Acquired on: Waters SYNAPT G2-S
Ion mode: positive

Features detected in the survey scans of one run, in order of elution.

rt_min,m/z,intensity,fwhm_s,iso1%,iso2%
12.70,691.490,4.0e2,30,-,-
12.70,144.982,3.3e2,14,-,-
12.70,693.529,3.0e2,28,-,-
12.71,872.716,4.7e2,10,-,-
12.71,738.562,3.7e2,9,-,-
12.71,1084.802,3.5e2,12,-,-
12.71,829.680,3.4e2,16,-,-
12.73,538.363,4.3e2,10,-,-
12.73,898.733,3.3e2,17,-,-
12.73,709.605,3.1e2,5,-,-
12.75,649.480,7.1e2,23,51,-
12.75,357.212,6.9e2,39,-,-
12.75,327.253,5.9e2,22,-,-
12.75,539.355,4.7e2,16,-,-
12.75,539.382,4.5e2,20,45,-
12.75,881.752,3.6e2,21,-,-
12.77,594.367,4.0e2,25,-,-
12.77,858.698,3.9e2,14,-,-
12.77,813.590,3.0e2,16,-,-
12.77,842.720,2.7e2,16,-,-
12.78,395.167,4.4e2,29,-,-
12.78,811.582,3.5e2,12,-,-
12.78,742.615,2.7e2,9,-,-
12.80,733.540,5.1e2,30,-,-
12.80,694.631,4.1e2,24,-,-
12.80,577.442,3.9e2,27,-,-
12.80,649.470,3.6e2,15,-,-
12.80,172.094,3.6e2,44,-,-
12.80,1014.766,3.3e2,8,-,-
12.80,577.515,3.2e2,11,-,-
12.82,533.307,5.3e2,21,-,-
12.82,897.726,5.0e2,18,-,-
12.82,855.687,4.4e2,25,-,-
12.82,702.536,4.4e2,14,-,-
12.82,790.641,4.3e2,16,-,-
12.82,633.507,4.0e2,26,-,-
12.82,776.530,3.4e2,10,-,-
12.82,177.112,3.2e2,28,-,-
12.82,743.521,2.9e2,13,-,-
12.82,150.113,2.9e2,13,-,-
